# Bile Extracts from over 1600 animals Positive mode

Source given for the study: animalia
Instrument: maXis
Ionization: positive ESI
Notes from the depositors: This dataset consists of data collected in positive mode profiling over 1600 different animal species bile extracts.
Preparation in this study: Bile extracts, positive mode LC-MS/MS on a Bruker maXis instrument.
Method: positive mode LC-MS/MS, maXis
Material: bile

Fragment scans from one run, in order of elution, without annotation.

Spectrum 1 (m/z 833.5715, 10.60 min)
833.5607 (10000);
831.6052 (1624);
242.0555 (1181);
226.9451 (1092);
831.5152 (583);
158.9593 (453);
652.6104 (436);
818.5685 (432);
817.5703 (415);
256.0743 (388);
799.5545 (381);
270.9740 (357);
243.0634 (336);
776.5735 (330);
362.9350 (319);
244.0647 (312);
249.0831 (285);
149.1384 (282);
216.9098 (278);
830.5931 (278);
105.0662 (268);
495.4141 (264)

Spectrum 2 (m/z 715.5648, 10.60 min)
715.5624 (10000);
712.5434 (967);
713.5610 (950);
649.5718 (625);
648.5940 (608);
648.5546 (549);
712.6008 (549);
226.9488 (477);
712.6545 (431);
712.4664 (422);
713.4579 (376);
164.9178 (346);
581.4985 (321);
644.6788 (312);
338.1426 (308);
174.9625 (296);
232.9113 (296);
336.3018 (296);
176.0667 (287);
712.3892 (287);
152.1263 (283);
168.0932 (283)

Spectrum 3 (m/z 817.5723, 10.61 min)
817.5704 (10000);
773.5850 (5498);
774.5869 (2998);
745.5883 (1793);
746.5928 (1079);
775.5851 (1017);
747.5875 (258);
219.0240 (228);
283.1297 (175);
264.2715 (167)

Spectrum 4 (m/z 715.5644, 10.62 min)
715.5581 (10000);
712.5740 (1442);
713.5635 (1367);
648.5875 (1038);
216.9225 (686);
232.9044 (657);
648.5451 (629);
158.9608 (623);
649.5956 (617);
643.5856 (508);
166.0173 (502);
226.9404 (496);
712.6450 (461);
174.9469 (456);
349.3199 (450);
650.4376 (427);
311.9125 (404);
166.1179 (392);
200.9526 (386)

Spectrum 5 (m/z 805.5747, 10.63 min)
805.5771 (10000);
761.5858 (1565);
216.0714 (1161);
762.5834 (1041);
226.9521 (731);
668.5873 (702);
134.9959 (609);
803.5924 (584);
801.5843 (456);
802.5339 (449);
158.9666 (442);
802.5790 (431);
779.5469 (424);
265.2707 (403);
739.5734 (399);
149.1411 (378);
362.9225 (374);
762.5099 (324);
763.6052 (321);
669.6076 (314);
723.5369 (314);
240.1340 (303)

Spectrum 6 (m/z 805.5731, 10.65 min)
805.5776 (10000);
762.5789 (1631);
761.5764 (1412);
226.9471 (1377);
668.5536 (871);
158.9586 (850);
669.5878 (663);
802.5693 (611);
771.5205 (576);
200.9464 (573);
803.5844 (534);
779.5616 (416);
197.0686 (396);
146.9706 (333);
216.0716 (312);
294.9190 (302);
751.4858 (295);
770.4941 (295);
801.5286 (291);
605.5582 (285);
735.5439 (285);
271.0803 (281)

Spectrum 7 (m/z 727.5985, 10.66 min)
727.5995 (10000);
685.4305 (2612);
724.5709 (1899);
725.4996 (1583);
725.5644 (1415);
686.4169 (1281);
724.5263 (944);
196.0941 (845);
723.5688 (740);
709.5693 (721);
725.8343 (562);
687.4415 (474);
660.5765 (465);
542.4847 (424);
706.4918 (405);
706.6115 (347);
685.2932 (336);
723.4491 (311);
405.3085 (308);
724.3871 (303);
724.4442 (300);
659.5645 (295)

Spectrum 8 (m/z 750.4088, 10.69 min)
709.3802 (10000);
711.3815 (6094);
710.3877 (4658);
748.5858 (2720);
747.5829 (2244);
712.3777 (1764);
616.5573 (865);
226.9414 (598);
715.5521 (490);
750.4155 (469);
694.3697 (409);
135.0006 (390);
712.2521 (372)

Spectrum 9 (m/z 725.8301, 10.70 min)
725.8372 (10000);
723.5662 (4868);
685.4253 (2732);
686.4407 (1406);
709.5908 (840);
660.5901 (757);
706.1584 (748);
175.1278 (649);
722.5548 (630);
709.5526 (553);
661.6018 (482);
687.4436 (463);
723.3917 (457);
722.6260 (454);
706.4976 (415);
226.9352 (403);
313.2000 (403);
710.5917 (384);
659.5354 (380);
317.9064 (374);
157.0971 (367);
302.1984 (367)

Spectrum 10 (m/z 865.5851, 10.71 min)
865.5904 (10000);
863.6151 (1804);
773.5852 (1503);
833.5522 (1342);
834.5509 (1316);
243.0542 (955);
158.9586 (757);
774.5917 (691);
774.5585 (579);
835.6211 (507);
834.6077 (488);
244.0639 (483);
849.6017 (443);
850.5946 (432);
862.6600 (421);
835.5841 (406);
270.0812 (398);
233.0368 (392);
835.5370 (381);
193.0431 (376);
832.5607 (358);
775.5968 (344)

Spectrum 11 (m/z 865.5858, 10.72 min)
865.5959 (10000);
863.6104 (1370);
833.5378 (1192);
773.5739 (1168);
833.5932 (1088);
834.5896 (746);
832.5954 (661);
834.5430 (657);
862.6281 (563);
789.5944 (516);
774.5760 (478);
243.0610 (470);
791.5225 (431);
805.5627 (402);
727.6121 (348);
226.9513 (331);
863.7231 (321);
835.5785 (308);
850.6053 (289);
831.6059 (278);
244.0671 (276);
862.6833 (276)

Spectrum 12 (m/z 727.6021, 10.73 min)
725.8310 (10000);
725.5002 (8853);
727.6017 (5962);
685.4399 (930);
709.5921 (543);
725.6873 (529);
725.3834 (500);
724.5887 (480);
706.4775 (444);
686.4269 (342)

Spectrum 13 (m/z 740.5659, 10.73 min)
740.5647 (10000);
264.1247 (4258);
708.5475 (4102);
709.5392 (3826);
708.5095 (3359);
250.1036 (2437);
737.6208 (2429);
738.6400 (1427);
200.9526 (1309);
204.0941 (1207);
226.9507 (1183);
708.4501 (1128);
738.5580 (1120);
668.6030 (1072);
616.5394 (1033);
709.4794 (994);
737.5153 (994);
312.0382 (970);
690.5145 (883);
436.2904 (797);
674.6068 (781);
691.5223 (765)

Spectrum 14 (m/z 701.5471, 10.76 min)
701.5485 (10000);
226.9476 (3462);
158.9594 (709);
294.9432 (498);
699.5233 (378);
324.1511 (329);
362.9281 (232);
184.0801 (211);
362.9102 (197);
226.8965 (182);
430.8853 (147);
167.0625 (145);
227.9520 (141);
158.9219 (140);
292.1616 (128);
633.1143 (125);
191.1700 (113);
699.4190 (112);
167.0404 (107);
665.4537 (105);
697.4736 (104)

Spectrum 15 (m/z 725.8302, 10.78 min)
725.8304 (10000);
723.5626 (335);
685.4391 (321);
438.2916 (163);
686.4391 (133);
467.3194 (99);
186.1228 (91);
722.5344 (79);
496.3188 (78);
709.5726 (70);
723.4841 (68);
710.6042 (63);
226.9510 (63);
660.5833 (61);
662.5965 (61);
380.2600 (56);
496.8158 (52);
117.0863 (51);
215.1525 (50)

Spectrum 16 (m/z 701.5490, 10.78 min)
701.5450 (10000);
226.9499 (2155);
158.9605 (563);
324.1507 (255);
294.9339 (208);
292.1659 (155);
699.5291 (151);
362.9229 (127);
123.0414 (120);
636.5387 (119);
200.9506 (116);
227.9444 (98);
296.9630 (82);
392.2198 (77);
699.4301 (77);
394.9959 (77);
137.1215 (71);
123.1129 (69);
224.0970 (68);
239.1171 (68);
295.1782 (67);
657.5338 (66)

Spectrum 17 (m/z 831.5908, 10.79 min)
831.5936 (10000);
799.5670 (1246);
206.0405 (1140);
264.2684 (917);
271.0598 (734);
800.5595 (707);
265.2670 (616);
255.0596 (609);
226.9452 (582);
801.5777 (551);
827.6072 (536);
829.6002 (536);
829.6493 (469);
241.0514 (451);
203.0388 (439);
200.9547 (430);
235.0534 (421);
352.8921 (393);
272.0656 (390);
221.0657 (378);
252.2699 (366);
827.5146 (359)

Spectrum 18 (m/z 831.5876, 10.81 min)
831.5917 (10000);
799.5624 (2297);
226.9487 (2123);
206.0414 (1801);
264.2690 (1697);
221.0630 (1249);
829.5833 (1179);
800.5806 (1157);
158.9564 (1036);
241.0451 (1010);
829.6777 (873);
323.1331 (840);
827.6332 (786);
203.0324 (780);
264.2300 (758);
282.2860 (731);
257.0549 (715);
800.5182 (715);
272.0715 (709);
828.5786 (709);
252.2738 (676);
200.9488 (671)

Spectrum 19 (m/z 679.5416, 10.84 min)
679.5439 (10000);
200.9466 (1445);
270.9780 (1113);
677.4494 (627);
134.9995 (573);
336.9284 (535);
158.9591 (475);
133.0794 (464);
595.5142 (453);
596.5198 (453);
202.9930 (425);
676.4247 (420);
677.5340 (420);
145.0725 (409);
386.8092 (398);
250.2176 (376);
662.9847 (376)

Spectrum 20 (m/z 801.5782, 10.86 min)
801.5782 (10000);
595.5005 (2307);
662.5953 (1257);
226.9510 (1073);
596.4935 (872);
595.4456 (643);
799.6390 (565);
256.0663 (556);
799.5182 (552);
242.0547 (549);
663.6117 (549);
799.5715 (504);
257.0722 (478);
243.0614 (456);
158.9572 (446);
205.0457 (427);
193.0393 (365);
241.0403 (359);
731.5710 (352);
200.9567 (320);
184.0715 (307);
264.2659 (294)

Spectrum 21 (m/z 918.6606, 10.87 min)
850.6772 (10000);
851.6865 (6118);
851.6605 (5010);
852.6857 (1598);
852.6283 (1185);
850.5070 (1052);
851.5468 (970);
915.6431 (897);
125.1017 (886);
916.6495 (826);
918.6491 (775);
871.5825 (771);
851.4946 (646);
782.5338 (635);
226.9450 (576);
849.6023 (576);
872.6680 (576);
852.5541 (568);
851.4153 (524);
158.9596 (517);
850.4500 (487);
872.5942 (487)

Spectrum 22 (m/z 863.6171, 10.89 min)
863.6146 (10000);
831.5928 (1465);
832.5947 (1184);
833.6039 (867);
229.0434 (836);
261.0692 (583);
799.5622 (476);
789.5731 (471);
158.9620 (385);
259.0571 (358);
803.5769 (345);
801.5764 (335);
241.0470 (330);
834.6079 (322);
861.6080 (296);
790.5726 (283);
323.1173 (282);
802.5776 (276);
835.6303 (265);
834.5681 (244);
255.0584 (233);
287.0936 (225)

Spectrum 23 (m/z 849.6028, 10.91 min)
817.5754 (10000);
818.5805 (6060);
849.6042 (1960);
819.5828 (1930);
820.5921 (324)

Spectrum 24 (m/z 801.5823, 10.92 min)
801.5801 (10000);
242.0529 (771);
205.0461 (298);
256.0703 (280);
243.0592 (276);
257.0731 (216);
226.9500 (191);
241.0489 (187);
595.5065 (165);
663.6221 (153);
799.6183 (117);
244.0709 (111);
361.1803 (110);
204.0386 (108);
662.6069 (103);
324.1246 (76);
227.0324 (69);
596.4982 (69);
799.5768 (63);
264.2635 (61);
269.1154 (57);
596.5366 (57)

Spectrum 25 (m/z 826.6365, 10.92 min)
794.6042 (10000);
795.6110 (7529);
236.0900 (5449);
222.0769 (4585);
264.2632 (3733);
386.2318 (3542);
137.1286 (3206);
109.0951 (2705);
95.0805 (2556);
232.0939 (2457);
796.6088 (2015);
201.0527 (1984);
250.1083 (1964);
734.5858 (1931);
688.6207 (1833);
202.0836 (1755);
398.2285 (1730);
824.6445 (1685);
237.0998 (1671);
795.5303 (1501);
233.0800 (1456);
121.0934 (1353)

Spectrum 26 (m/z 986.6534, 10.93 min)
850.6740 (10000);
851.6723 (4507);
984.6708 (1996);
852.6533 (1588);
226.9524 (1554);
851.5877 (1136);
984.6124 (898);
982.6909 (685);
853.6763 (641);
851.5170 (612);
158.9521 (588);
983.7184 (510);
515.9097 (476);
854.5844 (447);
717.0347 (408);
864.2770 (408);
983.1302 (408);
835.6827 (374);
364.2116 (369);
132.9707 (355);
432.3145 (350);
717.4521 (340)

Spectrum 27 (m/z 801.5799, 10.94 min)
801.5800 (10000);
242.0526 (487);
243.0616 (406);
256.0713 (200);
257.0753 (196);
205.0452 (196);
241.0467 (96);
324.1263 (68);
325.1371 (66);
662.6132 (59);
192.0380 (56);
204.0362 (51)

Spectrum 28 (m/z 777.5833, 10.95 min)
777.5826 (10000);
183.0633 (3767);
733.5909 (2373);
749.5613 (1313);
734.6019 (1171);
733.5114 (1089);
748.5089 (1054);
109.0978 (845);
226.9579 (672);
287.0893 (586);
750.5478 (570);
149.1252 (529);
200.9476 (529);
271.0870 (529);
775.5801 (529);
734.5498 (499);
505.2195 (479);
367.2349 (474);
749.4697 (468);
750.4763 (458);
243.1981 (443);
437.1880 (438)

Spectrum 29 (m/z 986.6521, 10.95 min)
850.6712 (10000);
851.6811 (7334);
226.9550 (1932);
852.6906 (1591);
984.6866 (1346);
850.5549 (1229);
849.6058 (770);
852.6340 (684);
158.9628 (663);
817.5807 (597);
983.6985 (556);
850.4601 (505);
850.3855 (495);
983.6249 (490);
852.5574 (474);
785.5865 (444);
216.9335 (413);
853.6448 (408);
984.5840 (408);
854.6782 (382);
853.5306 (378);
849.6643 (372)

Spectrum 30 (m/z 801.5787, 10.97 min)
801.5789 (10000);
242.0536 (419);
243.0593 (269);
256.0706 (168);
257.0758 (160);
205.0448 (117);
241.0433 (89);
324.1320 (53)

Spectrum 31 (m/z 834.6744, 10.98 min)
834.6761 (10000);
831.5923 (2057);
832.5889 (1572);
226.9463 (797);
759.5740 (591);
294.9373 (494);
801.5435 (494);
219.0685 (488);
801.5870 (471);
803.5984 (450);
243.0695 (409);
639.5541 (402);
802.5908 (350);
264.2814 (337);
219.0470 (333);
362.9077 (330);
831.4713 (326);
760.5554 (316);
229.1673 (312);
221.0670 (285);
257.0806 (282);
325.1293 (275)

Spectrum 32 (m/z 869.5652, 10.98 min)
801.5775 (10000);
802.5876 (6216);
866.6146 (2593);
865.6183 (2091);
803.6068 (1549);
867.6157 (1442);
801.4612 (1343);
803.5657 (1293);
226.9528 (1027);
802.4593 (909);
158.9610 (554);
865.5356 (523);
840.5778 (417);
229.0432 (399);
804.5991 (396);
243.0578 (393);
839.5670 (378);
801.3553 (349);
241.0341 (331);
817.5859 (328);
782.5521 (306);
600.5809 (303)

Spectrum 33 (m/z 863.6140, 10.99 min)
863.6165 (10000);
831.5916 (2079);
832.5922 (1532);
833.5865 (762);
183.0628 (758);
801.5806 (752);
261.0698 (642);
789.5809 (547);
834.6003 (497);
802.5876 (480);
241.0448 (458);
790.5754 (428);
799.5660 (424);
259.0591 (400);
226.9532 (396);
255.0635 (387);
800.5535 (334);
201.1647 (318);
803.5889 (318);
818.5735 (311);
303.1343 (289);
158.9559 (285)

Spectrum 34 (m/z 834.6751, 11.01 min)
834.6788 (10000);
226.9512 (1299);
832.5923 (1019);
831.5527 (910);
802.5826 (686);
801.5685 (668);
158.9621 (574);
801.5215 (562);
219.0587 (498);
243.0605 (455);
760.5413 (404);
769.5880 (394);
773.5802 (376);
257.0774 (356);
817.6169 (348);
231.0656 (295);
803.5674 (290);
832.4655 (285);
833.1707 (257);
804.6154 (244);
634.4446 (242);
785.5951 (234)

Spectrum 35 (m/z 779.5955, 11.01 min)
183.0631 (10000);
777.5778 (1091);
184.0658 (996);
163.1459 (656);
223.0953 (594);
149.1340 (562);
226.9447 (500);
177.1537 (482);
95.0785 (452);
121.0998 (452);
161.1250 (438);
257.2347 (428);
229.1924 (426);
207.0647 (423);
749.5471 (417);
776.5397 (405);
221.0767 (381);
245.2254 (381);
147.1068 (378);
189.1660 (358);
750.5083 (355);
262.1062 (343)

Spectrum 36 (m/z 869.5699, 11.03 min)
801.5854 (10000);
802.5822 (6733);
866.6360 (3091);
226.9431 (2076);
865.6168 (1984);
803.5901 (1962);
867.6195 (1310);
867.6735 (1173);
243.0579 (723);
867.5464 (710);
242.0547 (679);
158.9602 (555);
802.3422 (520);
801.3759 (481);
203.1774 (467);
201.1617 (450);
208.1339 (445);
217.0786 (445);
804.5873 (436);
805.5869 (419);
175.1412 (410);
805.6244 (406)

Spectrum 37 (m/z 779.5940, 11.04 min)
183.0626 (10000);
121.0956 (1594);
149.1333 (1509);
777.5753 (1423);
184.0558 (1248);
95.0701 (1221);
749.5311 (1091);
109.0954 (993);
200.9505 (967);
777.6401 (928);
750.5848 (908);
175.1437 (875);
189.1541 (842);
271.0945 (836);
105.0663 (817);
147.1171 (777);
261.1130 (757);
203.1736 (745);
235.0776 (712);
123.1163 (706);
217.1918 (699);
161.1133 (686)

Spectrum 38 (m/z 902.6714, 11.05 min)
834.6801 (10000);
835.6940 (5020);
833.5995 (2507);
836.6846 (1785);
226.9508 (1365);
124.0827 (1212);
834.5236 (1080);
837.6487 (668);
835.5502 (577);
362.9306 (529);
834.4380 (445);
833.4790 (434);
899.5740 (434);
899.6621 (423);
900.6656 (416);
837.7139 (387);
213.0866 (383);
243.0564 (376);
294.9466 (354);
834.3802 (354);
663.5979 (350);
898.6155 (350)

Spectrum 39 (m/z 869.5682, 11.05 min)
801.5814 (10000);
802.5803 (7329);
865.6325 (4893);
866.6422 (3069);
803.5861 (2542);
867.5956 (2024);
865.5710 (1802);
866.5674 (1675);
801.4712 (1660);
867.6473 (1467);
833.5641 (1342);
242.0412 (1208);
662.6101 (1089);
833.6074 (1075);
802.4832 (1016);
803.5262 (978);
121.1006 (905);
834.5938 (905);
226.9512 (875);
865.4232 (867);
670.6011 (771);
867.5024 (756)

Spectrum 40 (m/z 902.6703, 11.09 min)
834.6875 (10000);
834.6234 (7393);
835.6843 (5815);
833.6092 (5278);
836.6791 (1802);
226.9478 (1299);
837.6778 (870);
836.5904 (816);
833.4908 (762);
158.9637 (661);
769.6325 (545);
831.5944 (526);
124.0828 (476);
837.6335 (472);
801.5569 (441);
257.0800 (394);
769.5585 (391);
900.6475 (367);
760.5814 (359);
898.6766 (359);
362.8932 (356);
833.4146 (356)

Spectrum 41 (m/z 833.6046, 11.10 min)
833.6048 (10000);
801.5798 (1255);
831.5874 (906);
802.5818 (801);
759.5696 (684);
243.0619 (524);
803.5930 (468);
773.5858 (310);
760.5662 (297);
804.5954 (255);
257.0755 (194);
258.0818 (178);
774.5787 (133);
815.5903 (118);
231.0595 (106);
256.0708 (96);
769.5516 (91);
325.1369 (87);
831.4410 (85);
205.0415 (84);
761.5648 (83);
226.9462 (78)

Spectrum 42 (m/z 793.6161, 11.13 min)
197.0800 (10000);
761.6055 (9727);
793.6138 (5571);
762.6139 (5117);
237.1116 (2808);
198.0827 (2139);
263.1227 (1914);
759.5767 (1896);
235.0951 (1786);
163.1462 (1555);
760.5807 (1500);
149.1282 (1482);
191.1669 (1470);
109.0889 (1447);
184.0702 (1434);
355.2040 (1234);
161.1286 (1227);
791.5989 (1148);
335.2036 (1142);
107.0811 (1112);
317.1739 (1063);
147.1125 (1045)

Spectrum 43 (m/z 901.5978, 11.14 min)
833.6092 (10000);
834.6061 (6089);
834.6758 (4026);
835.6867 (2563);
835.6191 (1997);
801.5753 (765);
836.6743 (591);
802.5646 (540);
834.4400 (507);
759.5520 (371);
158.9603 (333);
226.9504 (328);
243.0486 (320)

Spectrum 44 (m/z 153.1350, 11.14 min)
153.1355 (10000);
125.1039 (1062);
111.0892 (988);
98.0795 (779);
96.0490 (477)

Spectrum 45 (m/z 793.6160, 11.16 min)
197.0786 (10000);
761.5944 (8032);
793.6217 (5483);
762.6048 (3801);
235.0967 (1907);
762.5432 (1838);
109.0961 (1835);
123.1119 (1703);
759.5735 (1675);
237.1066 (1548);
147.1147 (1443);
203.1765 (1351);
355.1910 (1316);
137.1256 (1301);
135.1162 (1247);
189.1620 (1238);
149.1299 (1197);
743.5898 (1161);
309.1740 (1138);
175.1462 (1088);
163.1486 (1061);
386.2212 (965)

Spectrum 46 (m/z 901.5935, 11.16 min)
833.6133 (10000);
834.6115 (6338);
834.6735 (2756);
835.6258 (2103);
835.6898 (1394);
801.5894 (914);
833.4547 (682);
802.5919 (570);
802.5535 (489);
759.5847 (435);
836.6223 (433);
836.6747 (432);
803.5957 (367);
243.0573 (322);
834.4360 (305)

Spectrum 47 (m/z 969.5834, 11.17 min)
833.6096 (10000);
834.6088 (5957);
835.6324 (2152);
835.5822 (1439);
802.5893 (635);
836.6268 (584);
801.5710 (434);
835.4916 (404);
760.5811 (400);
803.6051 (389);
834.4159 (358);
774.5966 (353);
833.3434 (315)

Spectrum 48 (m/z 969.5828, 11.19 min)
833.6060 (10000);
834.6095 (6069);
835.6155 (2253);
835.5458 (761);
801.5790 (751);
834.4659 (635);
802.5683 (531);
836.6278 (505)

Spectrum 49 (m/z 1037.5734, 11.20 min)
226.9478 (10000);
158.9614 (7456);
833.6132 (3215);
834.6097 (2129);
835.6142 (896);
855.5772 (578);
834.4416 (382);
835.6895 (382);
857.5997 (367);
227.9544 (361);
802.5707 (337);
856.6507 (327);
801.5801 (318);
833.4073 (318)

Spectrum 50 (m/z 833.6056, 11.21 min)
833.6046 (10000);
801.5789 (1456);
802.5806 (945);
759.5694 (690);
243.0605 (580);
803.5920 (576);
760.5729 (420);
773.5860 (287);
804.5930 (197);
774.5921 (164);
257.0737 (136);
231.0612 (108);
270.0839 (100);
761.5786 (97);
242.0503 (93);
815.6003 (85);
244.0637 (81);
325.1384 (72);
775.5916 (70);
805.6105 (69);
831.5974 (67);
816.5970 (64)

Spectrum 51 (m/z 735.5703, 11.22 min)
735.5671 (10000);
670.6170 (319);
732.6080 (286);
691.5599 (270);
175.0294 (248);
679.4614 (221);
389.2560 (201);
107.9657 (199);
733.6171 (196);
233.1557 (194);
717.5166 (181);
665.3990 (167);
732.6656 (165);
496.8642 (163);
720.5855 (163);
447.2352 (156);
733.5661 (156)

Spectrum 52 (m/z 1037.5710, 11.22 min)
226.9492 (10000);
158.9600 (6401);
833.6041 (3916);
834.6160 (2078);
835.6083 (666);
835.6868 (445);
855.5803 (410);
835.5414 (323);
227.9388 (318);
227.9562 (310)

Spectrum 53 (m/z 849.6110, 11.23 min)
235.0435 (10000);
236.0502 (5874);
849.6090 (3123);
817.5741 (1703);
237.0476 (1186);
819.5794 (872);
204.0276 (856);
847.6586 (762);
818.5745 (693);
847.6095 (505);
818.6200 (493);
846.6010 (432);
371.1326 (367);
820.5334 (363);
308.0942 (318);
316.1130 (318);
287.1299 (302)

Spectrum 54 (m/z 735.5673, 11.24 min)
735.5658 (10000);
175.0345 (198);
718.5542 (130);
157.1208 (118);
692.5850 (116);
717.5577 (107);
447.3004 (103);
448.3150 (97);
331.1773 (95);
177.0288 (89);
733.5795 (84);
693.5804 (80);
172.0558 (79);
390.2472 (79);
467.7845 (79);
719.5786 (77);
670.6051 (76);
200.9479 (75);
478.4118 (72);
601.4136 (71)

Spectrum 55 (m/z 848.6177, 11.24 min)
235.0443 (10000);
236.0494 (4841);
848.6094 (4094);
817.5437 (614);
238.0499 (412);
254.0704 (361);
816.5965 (331);
819.5762 (312);
158.9499 (307)

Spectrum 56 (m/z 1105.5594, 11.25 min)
226.9508 (10000);
833.6121 (4409);
294.9338 (2935);
158.9601 (2659);
834.6183 (2368);
855.5902 (1321);
835.6048 (1176);
856.5972 (817);
836.6564 (600);
835.5330 (483);
1103.7305 (421);
834.4979 (404);
299.1199 (384);
227.9493 (379);
835.4664 (346);
154.9899 (321)

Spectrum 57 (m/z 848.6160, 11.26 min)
235.0418 (10000);
236.0502 (6084);
848.6185 (4241);
234.9952 (925);
235.9966 (760);
817.5680 (750);
237.0514 (643);
818.5937 (558);
204.0223 (489);
221.0212 (453);
817.5294 (425);
817.6147 (402);
204.0021 (374);
158.9638 (302)

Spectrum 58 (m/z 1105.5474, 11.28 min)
226.9499 (10000);
833.6045 (3887);
294.9351 (2861);
834.6115 (2527);
158.9594 (1296);
834.6974 (1246);
855.5960 (1246);
835.5895 (829);
856.5670 (782);
856.6002 (772);
228.9612 (715);
801.5985 (705);
836.6169 (664);
227.9474 (623);
835.6740 (592);
299.1771 (525);
856.5123 (499);
833.3129 (494);
216.9163 (479);
776.5889 (448);
833.4491 (448);
834.4655 (432)

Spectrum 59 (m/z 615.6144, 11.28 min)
615.6151 (10000);
599.6073 (560);
322.3035 (454)

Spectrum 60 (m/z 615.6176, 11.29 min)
615.6134 (10000);
613.5647 (734);
266.2760 (580);
167.0509 (553);
599.5746 (539);
343.2319 (485);
505.2353 (472)

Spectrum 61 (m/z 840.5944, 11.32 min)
840.5947 (10000);
226.9459 (3132);
837.6445 (2292);
836.6067 (2281);
838.6309 (2092);
762.5850 (1305);
201.1607 (1094);
804.5912 (1046);
196.0925 (982);
175.1508 (905);
806.6151 (840);
149.1279 (829);
836.6824 (829);
240.0664 (729);
806.5673 (729);
805.5751 (694);
838.5345 (694);
362.9225 (676);
148.1170 (659);
208.0972 (659);
262.1099 (641);
500.2980 (629)

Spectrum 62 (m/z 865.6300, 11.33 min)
865.6337 (10000);
863.6064 (3638);
795.7005 (1068);
799.6382 (947);
862.5441 (890);
862.6124 (833);
226.9472 (804);
659.4133 (783);
831.5325 (747);
111.1173 (683);
862.6891 (662);
862.5100 (648);
253.0667 (641);
834.5746 (619);
194.1033 (583);
863.4913 (583);
315.1222 (576);
832.6193 (541);
329.1833 (527);
796.6989 (527);
804.5992 (520);
801.5667 (505)

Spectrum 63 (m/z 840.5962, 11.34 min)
840.5981 (10000);
226.9501 (2949);
837.6301 (1794);
836.6189 (1293);
432.2233 (1119);
500.2767 (1119);
158.9585 (1038);
238.0509 (1019);
266.0825 (876);
568.3392 (853);
838.5983 (842);
161.1266 (822);
838.6462 (741);
234.1185 (691);
279.0877 (691);
836.5621 (587);
121.0963 (536);
363.1469 (529);
200.9481 (521);
294.9379 (509);
197.0956 (502);
804.5909 (502)
